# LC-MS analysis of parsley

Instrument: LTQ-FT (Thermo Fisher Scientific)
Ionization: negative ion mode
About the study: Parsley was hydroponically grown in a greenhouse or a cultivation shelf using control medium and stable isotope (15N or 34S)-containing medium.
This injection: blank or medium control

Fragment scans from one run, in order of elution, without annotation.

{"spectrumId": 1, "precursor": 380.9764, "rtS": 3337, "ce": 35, "mzs": [224.1656, 285.2202, 297.2440, 312.7064, 323.1812, 334.0867, 335.0495, 336.1931, 337.0543, 340.9028, 361.4107, 362.2916, 363.1597, 372.3205], "intensities": [16, 19, 12, 21, 15, 15, 26, 12, 92, 29, 42, 84, 100, 20]}

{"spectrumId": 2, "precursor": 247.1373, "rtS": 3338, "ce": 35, "mzs": [229.1343, 231.2096], "intensities": [100, 3]}

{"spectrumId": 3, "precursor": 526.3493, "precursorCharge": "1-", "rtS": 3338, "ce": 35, "mzs": [187.0855, 235.2334, 333.2742, 339.3587, 340.2878, 341.3199, 396.3161, 435.9665, 459.7756, 464.2588, 482.0782, 483.1666, 492.0370, 511.3583], "intensities": [7, 4, 3, 33, 100, 78, 3, 8, 6, 3, 6, 4, 3, 3]}

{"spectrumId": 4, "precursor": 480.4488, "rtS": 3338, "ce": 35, "mzs": [280.7651, 331.1715, 387.8735, 395.9168, 409.3879, 411.9856, 422.3869, 434.0850, 435.0868, 436.2355, 443.9920, 462.0198, 462.7275, 471.2098], "intensities": [20, 34, 20, 35, 24, 24, 19, 47, 25, 51, 41, 100, 21, 34]}

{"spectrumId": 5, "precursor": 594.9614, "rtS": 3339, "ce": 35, "mzs": [221.1749, 230.9428, 407.1844, 478.0675, 515.3824, 526.3955, 527.4408, 531.1085, 548.9626, 550.9615, 559.3987, 567.9987, 575.2551, 576.7931], "intensities": [2, 6, 9, 3, 4, 3, 4, 100, 32, 11, 3, 2, 10, 14]}

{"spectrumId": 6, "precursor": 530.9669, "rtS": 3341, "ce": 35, "mzs": [237.2519, 281.0741, 331.1964, 341.3270, 385.0009, 400.9774, 411.2413, 462.8516, 470.1425, 485.2345, 487.1498, 494.3243, 512.4550, 513.4285], "intensities": [29, 100, 28, 63, 28, 29, 50, 24, 52, 85, 58, 25, 52, 84]}

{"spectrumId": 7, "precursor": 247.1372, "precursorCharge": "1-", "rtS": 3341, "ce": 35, "mzs": [229.1199], "intensities": [100]}

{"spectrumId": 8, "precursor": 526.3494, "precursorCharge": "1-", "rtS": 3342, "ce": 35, "mzs": [337.9408, 339.4176, 340.3073, 341.3484, 354.0813, 423.7742, 444.1278, 459.8632, 482.1032, 482.9481, 492.2064, 508.0997, 510.0598, 518.9201], "intensities": [3, 41, 73, 100, 3, 4, 4, 7, 7, 2, 2, 4, 7, 4]}

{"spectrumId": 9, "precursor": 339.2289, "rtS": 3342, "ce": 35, "mzs": [125.0595, 163.1572, 169.1794, 183.0248, 197.1951, 211.0179, 272.2691, 277.1956, 293.0333, 295.0612, 295.9001, 318.9862, 321.2697, 322.2242], "intensities": [92, 10, 13, 41, 11, 11, 10, 12, 30, 100, 14, 18, 100, 48]}

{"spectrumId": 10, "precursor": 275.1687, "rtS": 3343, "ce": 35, "mzs": [212.9815, 231.1404, 255.1616, 257.2167], "intensities": [3, 4, 2, 100]}

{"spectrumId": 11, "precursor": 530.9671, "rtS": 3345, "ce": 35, "mzs": [230.8911, 281.0867, 306.1831, 331.3058, 373.3143, 381.2335, 426.4010, 458.1680, 461.0402, 463.0598, 469.3129, 485.0784, 495.0545, 513.1936], "intensities": [38, 97, 36, 53, 33, 87, 74, 36, 33, 31, 64, 100, 35, 50]}

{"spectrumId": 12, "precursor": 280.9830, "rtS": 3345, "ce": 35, "mzs": [201.2496, 212.9347, 235.0663, 237.0378, 239.0769, 253.0977, 263.0868, 265.0986], "intensities": [4, 3, 5, 25, 3, 5, 57, 100]}

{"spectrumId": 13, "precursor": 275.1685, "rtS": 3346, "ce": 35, "mzs": [230.9824, 257.2452, 259.0243], "intensities": [5, 100, 4]}

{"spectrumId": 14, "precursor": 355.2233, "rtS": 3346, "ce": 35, "mzs": [122.8565, 125.1284, 186.0437, 187.1319, 269.0483, 293.2787, 294.9754, 309.1281, 311.0939, 312.0588, 312.9112, 318.7773, 337.2507, 338.6681], "intensities": [5, 60, 100, 30, 6, 8, 16, 17, 98, 22, 9, 5, 83, 11]}

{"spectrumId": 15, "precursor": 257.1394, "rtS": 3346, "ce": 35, "mzs": [87.0756, 98.9310, 171.1443, 177.1960, 179.2256, 188.9066, 195.1056, 197.2385, 211.0405, 213.0943, 221.1864, 227.2491, 239.2142, 241.2859], "intensities": [8, 4, 12, 30, 5, 10, 40, 11, 30, 58, 19, 4, 100, 14]}

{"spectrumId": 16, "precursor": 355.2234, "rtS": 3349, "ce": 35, "mzs": [125.0885, 186.1593, 187.1149, 212.8592, 241.1429, 267.0426, 280.8996, 283.3286, 287.1836, 311.2088, 312.2290, 326.8899, 337.1378, 339.1834], "intensities": [26, 95, 10, 4, 4, 4, 4, 6, 4, 100, 15, 3, 41, 27]}

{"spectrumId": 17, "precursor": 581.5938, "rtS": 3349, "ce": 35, "mzs": [394.2357, 490.6555, 494.1453, 501.4777, 507.2007, 520.2468, 522.2891, 523.2604, 535.1252, 536.1707, 536.9991, 543.4681, 563.2411, 564.3044], "intensities": [25, 42, 36, 23, 35, 16, 20, 16, 53, 40, 15, 16, 43, 100]}

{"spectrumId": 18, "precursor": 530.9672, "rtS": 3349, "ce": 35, "mzs": [281.0678, 330.9589, 343.1758, 345.2540, 347.0656, 404.4927, 438.9654, 456.7984, 470.4733, 486.4203, 491.3046, 495.4036, 512.4649, 513.6996], "intensities": [62, 32, 12, 17, 24, 26, 18, 12, 39, 13, 14, 27, 100, 35]}

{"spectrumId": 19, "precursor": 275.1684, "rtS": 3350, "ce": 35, "mzs": [231.0725, 254.9204, 257.2139], "intensities": [3, 4, 100]}

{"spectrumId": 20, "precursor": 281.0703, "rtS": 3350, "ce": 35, "mzs": [94.8936, 153.1283, 209.1034, 235.0081, 237.1066, 238.1062, 252.8028, 263.1808, 265.1380, 266.0880], "intensities": [2, 2, 3, 13, 44, 5, 7, 57, 100, 3]}

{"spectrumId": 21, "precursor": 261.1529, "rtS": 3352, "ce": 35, "mzs": [217.1102, 243.1960, 245.1270], "intensities": [4, 100, 2]}

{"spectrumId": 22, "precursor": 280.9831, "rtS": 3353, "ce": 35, "mzs": [97.0127, 161.1652, 211.1394, 235.0393, 236.0874, 237.0531, 238.2005, 263.1125, 265.1094], "intensities": [4, 2, 3, 13, 3, 54, 2, 77, 100]}

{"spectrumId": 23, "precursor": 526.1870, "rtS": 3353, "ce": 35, "mzs": [186.1805, 322.2363, 325.2130, 339.4068, 353.2997, 482.3763, 508.1234, 517.1113], "intensities": [2, 4, 8, 100, 28, 5, 5, 3]}

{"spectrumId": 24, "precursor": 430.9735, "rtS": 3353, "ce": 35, "mzs": [168.9751, 243.1090, 280.9547, 283.1791, 287.2146, 371.2945, 372.0280, 385.3708, 387.1394, 393.7575, 395.0883, 411.3880, 412.3101, 413.4962], "intensities": [51, 13, 53, 9, 10, 61, 12, 42, 100, 33, 13, 55, 79, 64]}

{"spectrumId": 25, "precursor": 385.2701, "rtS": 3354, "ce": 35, "mzs": [125.1104, 180.8409, 186.1648, 243.1909, 299.0322, 317.0005, 331.2666, 339.0986, 340.2160, 341.0858, 347.3821, 349.1715, 358.0368, 367.1451], "intensities": [6, 5, 100, 4, 4, 7, 4, 41, 9, 32, 5, 10, 4, 65]}

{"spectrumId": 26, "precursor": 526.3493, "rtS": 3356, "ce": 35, "mzs": [315.2318, 325.3949, 339.3172, 353.3165, 354.7177, 479.8528, 493.8482, 507.8946, 518.0457], "intensities": [2, 23, 100, 28, 3, 7, 3, 5, 5]}

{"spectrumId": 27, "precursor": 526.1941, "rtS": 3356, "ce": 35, "mzs": [322.2468, 325.2779, 339.3325, 353.3269, 457.7642, 480.0958, 481.6646, 504.2682, 508.8012], "intensities": [3, 36, 100, 31, 2, 6, 4, 3, 6]}

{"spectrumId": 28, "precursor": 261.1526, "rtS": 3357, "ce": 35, "mzs": [217.0201, 243.2543, 245.1790], "intensities": [6, 100, 6]}

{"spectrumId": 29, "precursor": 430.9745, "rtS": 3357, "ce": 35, "mzs": [168.9624, 259.1619, 280.8726, 312.2333, 335.2560, 357.0104, 358.6890, 371.2617, 372.1443, 373.2259, 385.0389, 387.0706, 412.3847, 413.3374], "intensities": [25, 28, 48, 22, 25, 22, 22, 23, 45, 22, 100, 96, 36, 31]}

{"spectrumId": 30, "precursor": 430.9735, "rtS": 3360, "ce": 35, "mzs": [261.3119, 281.1292, 334.0597, 353.3269, 367.2373, 371.1490, 384.0576, 385.1815, 386.9742, 401.2802, 403.1489, 412.0122, 413.0865, 414.5067], "intensities": [28, 46, 28, 27, 45, 80, 30, 86, 100, 51, 36, 45, 92, 38]}
